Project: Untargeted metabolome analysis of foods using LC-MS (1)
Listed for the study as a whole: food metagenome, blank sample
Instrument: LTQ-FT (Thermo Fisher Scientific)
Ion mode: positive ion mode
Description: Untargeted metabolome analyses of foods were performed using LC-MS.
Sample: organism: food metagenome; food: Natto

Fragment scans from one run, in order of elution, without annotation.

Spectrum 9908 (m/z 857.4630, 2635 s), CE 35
481.5260	0.09
482.3559	0.23
500.3410	0.20
524.2488	0.06
544.3840	0.07
549.2349	0.16
567.3117	0.08
568.4030	0.04
577.2803	0.34
585.3331	0.18
594.3853	0.09
595.3264	0.65
596.0886	0.06
612.4763	0.27
613.3558	1.00
630.4587	0.05
725.3914	0.05
839.0170	0.06
839.7237	0.05

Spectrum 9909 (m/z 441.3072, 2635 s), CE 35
196.8708	0.10
211.0733	0.07
213.1071	0.08
229.0984	0.49
244.9663	0.11
281.1847	0.17
310.2635	0.58
326.1580	1.00
328.2043	0.19
342.2283	0.06
395.2776	0.10
423.3007	0.15
431.8629	0.06

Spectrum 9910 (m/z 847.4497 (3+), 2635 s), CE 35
695.2661	0.09
733.0547	0.23
766.0240	0.60
799.1118	0.60
807.6488	0.11
1042.2085	0.12
1042.8700	0.10
1099.1322	0.47
1148.4377	0.84
1149.1602	0.28
1198.0145	1.00
1198.7303	0.23
1958.6541	0.28
1979.0651	0.09
1983.8746	0.05
1984.7289	0.08
1987.5333	0.10
1999.7415	0.18

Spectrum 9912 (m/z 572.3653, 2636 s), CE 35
213.0231	0.12
229.1423	0.22
243.2054	0.10
261.0733	0.12
267.0532	0.05
312.0670	0.21
342.1267	0.11
360.1299	0.43
413.2533	0.14
441.2190	1.00
455.2586	0.06
526.3640	0.09
554.2378	0.41

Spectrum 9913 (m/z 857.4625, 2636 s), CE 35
358.2122	0.05
482.1791	0.16
500.2228	0.15
524.2941	0.06
544.3531	0.06
549.2830	0.13
567.3526	0.04
568.2875	0.05
577.2150	0.24
585.4181	0.15
595.2636	0.60
612.6328	0.19
613.3734	1.00
839.4257	0.05

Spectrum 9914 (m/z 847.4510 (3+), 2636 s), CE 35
695.3536	0.06
732.9656	0.18
765.8842	0.43
799.0103	0.47
807.7694	0.15
829.2463	0.05
985.8685	0.06
1042.3419	0.16
1098.9141	0.42
1148.4446	1.00
1197.9497	0.97
1912.9044	0.07
1916.1156	0.09
1936.3298	0.05
1939.1389	0.12
1941.5634	0.35
1968.0726	0.12
1974.1628	0.34
1977.8258	0.11
1989.4910	0.09
1997.6434	0.05
1999.5206	0.48

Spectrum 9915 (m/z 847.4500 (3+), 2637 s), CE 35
732.7039	0.05
765.8400	0.14
798.8166	0.13
828.7817	0.06
1042.0562	0.09
1098.6871	0.21
1148.1294	0.22
1197.7224	0.23
1884.2284	0.63
1885.1384	0.08
1910.8737	0.21
1912.4475	0.34
1923.8143	0.29
1933.0848	0.14
1943.8060	0.12
1947.3777	0.12
1953.6252	0.11
1983.5463	0.07
1989.0778	0.06
1994.2877	0.66
1995.5763	1.00
1999.7601	0.74

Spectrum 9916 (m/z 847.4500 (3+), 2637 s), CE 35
733.0475	0.29
766.1019	0.70
792.9379	0.05
799.1232	0.72
807.7075	0.11
986.1101	0.08
1042.3518	0.16
1043.2517	0.04
1098.9746	0.36
1099.6816	0.12
1148.4442	0.99
1149.1449	0.30
1197.9911	1.00
1198.7439	0.36
1723.2133	0.04
1916.5277	0.12
1946.6398	0.11
1987.9211	0.05
1990.6570	0.06
1999.3444	0.05

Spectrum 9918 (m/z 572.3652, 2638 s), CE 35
213.1238	0.13
229.0766	0.22
243.1001	0.10
261.1308	0.11
267.0813	0.05
312.2468	0.19
342.2982	0.07
360.2274	0.48
413.2596	0.13
441.2552	1.00
455.2001	0.08
526.3397	0.08
553.6936	0.04
554.3654	0.37

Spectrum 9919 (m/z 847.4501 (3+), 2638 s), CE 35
677.6956	0.05
695.1905	0.05
733.0436	0.32
759.8531	0.04
766.0387	0.63
793.1387	0.05
799.1136	0.75
807.6375	0.15
985.9265	0.06
1042.3680	0.17
1043.0063	0.04
1098.8789	0.42
1099.6603	0.11
1148.4250	0.89
1149.1758	0.27
1198.0913	1.00
1198.8276	0.20
1959.2003	0.63
1963.1545	0.08
1971.0775	0.09
1972.2063	0.05
1998.1703	0.06

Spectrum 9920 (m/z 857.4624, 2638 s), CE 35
358.2856	0.05
482.1461	0.16
483.3404	0.06
500.1608	0.13
501.3374	0.04
544.3288	0.04
549.3229	0.10
550.3203	0.08
567.1265	0.04
568.2267	0.05
577.2911	0.19
578.2912	0.07
585.3232	0.09
586.3299	0.05
595.2410	0.53
596.3403	0.13
613.3226	1.00
614.4119	0.32
657.3740	0.04
658.4227	0.05

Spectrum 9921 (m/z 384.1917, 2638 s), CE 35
119.9717	0.06
166.0678	0.06
191.0083	0.20
219.0628	1.00

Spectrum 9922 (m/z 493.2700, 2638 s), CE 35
229.1166	0.05
265.1947	0.26
300.2086	0.04
328.1319	1.00
362.3005	0.10
429.3445	0.06
457.1886	0.14
475.2357	0.46

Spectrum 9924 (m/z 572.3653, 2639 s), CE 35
213.0467	0.10
229.0951	0.25
243.1104	0.12
261.1250	0.12
267.2118	0.05
312.1172	0.20
342.1687	0.07
360.1603	0.46
413.2493	0.14
441.2283	1.00
455.2870	0.05
526.3124	0.06
554.2265	0.39

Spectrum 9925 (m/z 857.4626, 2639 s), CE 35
482.2158	0.20
483.1917	0.10
500.2097	0.11
501.3809	0.07
524.2292	0.05
544.2032	0.05
549.3904	0.10
550.3649	0.09
568.3825	0.05
577.3761	0.14
578.2962	0.11
585.3080	0.16
586.2714	0.08
595.3302	0.52
596.3506	0.21
613.2962	1.00
614.3512	0.52
657.3239	0.04
658.4904	0.10

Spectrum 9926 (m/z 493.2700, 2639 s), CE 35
229.0287	0.07
265.1146	0.36
300.0547	0.13
328.1776	1.00
362.1906	0.06
429.1605	0.05
447.3526	0.08
457.1027	0.13
475.2448	0.62

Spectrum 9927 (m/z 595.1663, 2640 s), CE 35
263.1160	0.06
271.1495	1.00
313.2158	0.11
367.2643	0.05
379.2438	0.04
415.0881	0.15
433.0694	0.29
461.4461	0.04
463.2563	0.06
477.2999	0.05
489.1661	0.06
576.3781	0.11
577.3138	0.12
585.5594	0.06

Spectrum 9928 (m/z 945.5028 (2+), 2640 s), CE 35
706.8454	0.06
741.5474	0.08
764.3912	0.13
828.7282	0.19
829.7137	0.06
851.5157	1.00
852.7211	0.09
853.4673	0.12
926.3746	0.10
927.7900	0.08
964.6141	0.17
1004.5925	0.08
1021.4904	0.25
1022.4532	0.11
1035.6399	0.11
1039.4868	0.27
1149.6167	0.27
1262.5957	0.14
1375.6453	0.10
1413.1842	0.06
1462.7019	0.13
1870.5134	0.08

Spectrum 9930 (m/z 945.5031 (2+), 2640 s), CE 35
631.4031	0.05
707.2425	0.08
828.6929	0.20
851.4904	1.00
852.5552	0.05
853.4991	0.14
908.3379	0.05
909.4440	0.08
926.4484	0.07
927.6581	0.08
964.5242	0.16
1004.5103	0.09
1021.4753	0.21
1022.4648	0.14
1035.5808	0.11
1039.5864	0.23
1149.4954	0.23
1262.7175	0.13
1375.7128	0.09
1412.8053	0.06
1462.8136	0.08
1577.8347	0.10

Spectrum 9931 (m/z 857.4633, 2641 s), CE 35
482.1561	0.19
483.2366	0.07
500.2828	0.12
501.3864	0.05
524.3893	0.06
544.1611	0.05
549.3355	0.12
550.3336	0.07
568.4030	0.05
577.3041	0.18
578.2545	0.08
585.3029	0.14
586.4463	0.06
595.2674	0.52
596.3072	0.21
613.3157	1.00
614.3788	0.41
658.4523	0.09

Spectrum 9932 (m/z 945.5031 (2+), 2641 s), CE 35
723.4315	0.09
851.5067	1.00
852.4705	0.27
853.7600	0.23
909.5387	0.11
926.5708	0.07
927.5727	0.08
928.3185	0.07
964.6055	0.17
1004.5259	0.10
1021.6335	0.20
1022.5725	0.17
1035.5894	0.11
1039.5664	0.25
1040.5034	0.11
1149.5592	0.24
1150.6501	0.12
1262.7089	0.09
1263.7267	0.08
1375.6976	0.08
1462.7418	0.13
1463.7847	0.09

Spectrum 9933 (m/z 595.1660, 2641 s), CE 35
263.2133	0.12
271.1396	1.00
313.1050	0.29
367.2292	0.09
394.2665	0.17
415.1404	0.48
429.2812	0.10
433.1838	0.72
445.2517	0.10
462.5455	0.09
463.3173	0.23
477.4257	0.09
480.3674	0.07
489.1960	0.25
503.8473	0.07
505.4655	0.08
550.4501	0.07
576.3515	0.54
577.2192	0.27
578.2026	0.10
585.3134	0.14
586.4064	0.10

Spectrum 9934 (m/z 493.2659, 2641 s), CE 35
265.2047	0.30
300.0037	0.07
328.0436	1.00
362.0764	0.04
376.1502	0.06
429.3907	0.08
457.2016	0.08
475.3155	0.54

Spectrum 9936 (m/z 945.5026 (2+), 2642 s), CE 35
723.4893	0.06
837.6496	0.05
851.5164	1.00
852.5303	0.29
853.6391	0.16
908.5449	0.06
926.4943	0.05
964.6047	0.12
1004.4285	0.07
1021.5750	0.19
1022.5779	0.11
1035.5719	0.12
1039.4983	0.20
1040.5266	0.06
1149.6683	0.20
1150.5574	0.10
1262.5820	0.08
1263.6301	0.07
1375.7288	0.06
1462.7096	0.12
1463.8000	0.08
1858.9083	0.07

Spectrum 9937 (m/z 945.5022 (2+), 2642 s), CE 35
741.4774	0.07
764.2097	0.05
813.8793	0.06
828.7258	0.10
851.4764	1.00
852.8935	0.07
853.5936	0.09
870.7864	0.06
908.3965	0.08
909.5163	0.07
926.6002	0.10
927.8149	0.07
964.6507	0.17
1004.6577	0.06
1021.6017	0.14
1022.6148	0.13
1035.6381	0.09
1039.4521	0.24
1149.6326	0.27
1262.7808	0.15
1375.6876	0.06
1462.7743	0.14

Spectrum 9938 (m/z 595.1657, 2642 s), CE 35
263.2838	0.16
271.0534	1.00
313.1686	0.41
367.3666	0.21
376.1431	0.12
394.1767	0.39
415.1461	0.57
429.0586	0.33
432.7012	0.14
433.3287	0.60
463.2999	0.41
477.0801	0.13
480.2408	0.24
481.3821	0.20
489.3682	0.33
502.9556	0.15
505.2944	0.24
558.2656	0.13
559.4073	0.20
576.3289	0.80
577.2841	0.52
586.2667	0.18

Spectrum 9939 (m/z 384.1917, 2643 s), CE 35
166.0370	0.05
191.0239	0.18
218.9758	1.00

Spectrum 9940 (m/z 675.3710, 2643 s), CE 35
243.1251	0.07
263.1993	0.31
284.0399	0.05
300.2221	0.05
374.1489	0.04
385.1709	0.15
392.2086	0.09
413.2070	1.00
471.2460	0.07
505.2445	0.14
510.3214	0.07
525.3649	0.05
543.2825	0.09
544.2672	0.05
656.5290	0.05
657.4796	0.11

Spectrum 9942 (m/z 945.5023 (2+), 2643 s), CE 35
723.3420	0.08
828.9397	0.07
851.4938	1.00
852.5386	0.32
853.5224	0.16
854.1443	0.07
909.4697	0.10
927.6670	0.09
964.5695	0.18
1004.4048	0.10
1021.5167	0.23
1022.5331	0.16
1035.5361	0.14
1039.5090	0.25
1040.4961	0.07
1149.5588	0.25
1150.6396	0.13
1262.6403	0.16
1375.7448	0.10
1462.7416	0.13
1463.8685	0.08
1577.8328	0.07

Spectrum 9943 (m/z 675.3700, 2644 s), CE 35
243.1509	0.12
263.1902	0.40
284.1314	0.07
300.1519	0.05
385.2017	0.15
392.1534	0.14
413.2535	1.00
471.2952	0.05
505.3061	0.16
510.3593	0.12
525.2996	0.05
542.1972	0.04
543.2551	0.10
656.3342	0.08
657.3642	0.15

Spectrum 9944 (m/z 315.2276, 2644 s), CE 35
156.0470	1.00
269.1571	0.05
297.2873	0.05

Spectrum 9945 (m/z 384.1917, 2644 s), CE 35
166.0043	0.05
191.0457	0.23
219.0507	1.00

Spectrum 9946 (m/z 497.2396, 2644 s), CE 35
217.0828	0.16
235.0816	0.14
245.0985	0.50
253.1938	0.08
332.1597	0.35
382.1884	0.14
400.2530	0.06
410.2615	0.07
461.3695	0.05
479.2769	1.00

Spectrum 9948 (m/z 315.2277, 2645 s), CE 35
156.0562	1.00
269.2015	0.07
297.1481	0.06

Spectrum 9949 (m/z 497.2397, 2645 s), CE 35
217.1631	0.22
235.0309	0.14
244.9777	0.54
253.1799	0.06
332.2268	0.41
382.2307	0.14
400.2444	0.08
410.3527	0.05
479.2453	1.00

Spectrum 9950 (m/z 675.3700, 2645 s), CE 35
239.2156	0.05
243.1754	0.06
263.1688	0.35
284.0910	0.06
374.0582	0.05
385.1180	0.14
392.1774	0.13
413.1774	1.00
471.2604	0.07
505.2042	0.13
510.2445	0.07
543.2343	0.06
656.4276	0.06
657.3870	0.14

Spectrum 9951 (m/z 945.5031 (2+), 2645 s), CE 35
851.5300	1.00
852.5151	0.43
853.6907	0.26
909.5554	0.07
926.4402	0.07
927.7178	0.10
928.5712	0.07
964.4827	0.14
965.5045	0.08
1004.5251	0.08
1021.5227	0.17
1022.4888	0.23
1023.4209	0.07
1035.6879	0.10
1039.5046	0.22
1040.5764	0.15
1149.5872	0.24
1150.5834	0.16
1262.6587	0.12
1263.6805	0.08
1462.7565	0.11
1463.7896	0.07

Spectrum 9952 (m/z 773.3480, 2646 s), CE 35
229.1774	0.10
274.0113	0.12
286.1720	0.14
328.1486	0.13
452.1808	0.06
470.1998	0.30
472.3465	0.09
488.1503	0.18
509.1666	0.17
527.1736	1.00
545.2245	0.37
555.2623	0.06
587.2113	0.20
595.3417	0.08
624.2253	0.20
667.3927	0.44
691.4960	0.08
709.2897	0.19
719.3683	0.06
737.2877	0.39
754.7868	0.21
755.4785	0.61

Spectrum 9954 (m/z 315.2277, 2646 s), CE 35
156.0735	1.00
269.1276	0.06
297.2155	0.07

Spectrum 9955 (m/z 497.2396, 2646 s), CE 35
217.1312	0.15
235.1345	0.14
245.1591	0.49
253.1439	0.08
332.1474	0.38
382.2441	0.08
400.2613	0.06
410.1934	0.06
461.1714	0.05
479.2481	1.00

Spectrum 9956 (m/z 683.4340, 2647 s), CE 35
368.2452	0.32
439.3964	0.05
467.2933	1.00

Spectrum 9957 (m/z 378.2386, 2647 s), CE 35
213.0597	0.05
219.0602	0.17
247.0063	1.00
261.0803	0.09
360.2019	0.04

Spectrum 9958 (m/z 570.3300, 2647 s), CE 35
211.0164	0.18
326.2061	0.54
342.0779	0.04
365.1464	0.05
427.2014	0.12
448.0135	0.12
455.1973	1.00
487.5162	0.06
552.3351	0.06

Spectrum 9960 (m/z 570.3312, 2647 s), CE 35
183.1449	0.05
211.0693	0.19
326.1533	0.68
342.1394	0.05
427.3733	0.11
448.1057	0.12
455.1993	1.00
487.5239	0.07
552.3015	0.05

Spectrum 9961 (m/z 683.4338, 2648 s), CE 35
368.2973	0.28
439.2045	0.05
467.2828	1.00

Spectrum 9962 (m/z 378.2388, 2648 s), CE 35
212.9058	0.05
219.1291	0.13
246.9824	1.00
261.1158	0.10
360.2895	0.05

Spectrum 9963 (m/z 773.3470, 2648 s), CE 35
229.1486	0.08
274.2299	0.08
286.1524	0.17
442.3590	0.07
452.3619	0.08
470.2993	0.16
488.1716	0.11
509.2235	0.09
526.5829	0.06
527.2472	0.84
545.3578	0.26
554.1670	0.08
587.2659	0.27
624.4174	0.16
639.3049	0.09
641.2543	0.16
667.3357	0.46
691.3287	0.07
709.5235	0.09
737.2316	0.35
754.6070	0.09
755.3679	1.00

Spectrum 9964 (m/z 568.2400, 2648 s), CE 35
207.1297	0.17
235.0522	0.42
263.2513	0.17
316.1584	0.69
334.1271	0.60
364.1975	1.00
522.1783	0.05
549.4644	0.11
550.2927	0.39

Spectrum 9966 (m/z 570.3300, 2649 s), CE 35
211.0695	0.17
326.1695	0.57
342.1785	0.04
427.1446	0.12
447.8987	0.15
455.1768	1.00
487.4756	0.06
552.3174	0.05

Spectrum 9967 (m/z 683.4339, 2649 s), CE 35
368.1952	0.29
439.2918	0.04
467.2905	1.00

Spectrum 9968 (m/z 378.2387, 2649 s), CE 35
213.0537	0.09
219.1901	0.12
246.9557	1.00
261.1168	0.12
360.1808	0.05

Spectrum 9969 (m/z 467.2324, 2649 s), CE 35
207.0566	0.06
233.1505	0.32
261.0570	1.00
318.2507	0.18
354.1608	0.09
421.0722	0.04
449.2356	0.18

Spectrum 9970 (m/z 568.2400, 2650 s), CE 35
207.0789	0.17
235.0965	0.51
263.1621	0.12
270.2145	0.05
316.2050	0.81
334.2466	0.57
364.1122	1.00
522.2686	0.04
549.5015	0.07
550.3758	0.37
559.0331	0.05

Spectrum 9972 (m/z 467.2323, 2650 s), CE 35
207.1204	0.05
233.0595	0.25
261.0607	1.00
318.2054	0.22
354.2046	0.10
449.2954	0.13

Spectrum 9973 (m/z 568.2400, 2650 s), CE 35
207.0901	0.15
235.0202	0.36
263.2156	0.09
270.2453	0.04
316.1199	0.57
334.1091	0.49
364.1584	1.00
522.2998	0.04
550.3667	0.28

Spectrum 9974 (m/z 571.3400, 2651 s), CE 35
211.0849	0.17
326.1870	0.74
327.2589	0.10
427.2401	0.10
448.1648	0.08
455.1974	1.00
456.1894	0.26

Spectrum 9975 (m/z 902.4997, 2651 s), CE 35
341.3620	0.07
378.6981	0.07
542.3513	0.05
559.9678	0.05
577.3009	0.55
578.4564	0.04
632.4373	0.04
651.3701	0.04
676.7087	0.08
704.5560	1.00
785.5239	0.21
813.5477	0.07
844.1733	0.06
884.1487	0.07
890.6503	0.05
893.2847	0.11

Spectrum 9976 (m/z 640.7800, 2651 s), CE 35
509.0167	0.04
511.2983	0.04
518.0104	0.11
538.7545	0.07
566.2891	0.05
566.9654	0.16
567.9901	0.05
575.3813	1.00
576.7521	0.13
584.3124	0.05
585.2416	0.05
594.1061	0.06
609.7679	0.07
617.2601	0.04
618.1423	0.26
618.8926	0.05
622.2335	0.08
623.5104	0.19
627.0845	0.21
631.8223	0.58
632.4509	0.31

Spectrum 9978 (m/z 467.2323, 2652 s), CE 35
207.0675	0.07
233.0580	0.28
261.0967	1.00
318.2252	0.22
354.1489	0.08
449.2151	0.17

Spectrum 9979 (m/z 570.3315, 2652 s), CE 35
211.0557	0.18
326.1920	0.66
327.3242	0.09
427.2006	0.11
448.2630	0.06
455.1869	1.00
456.2493	0.22
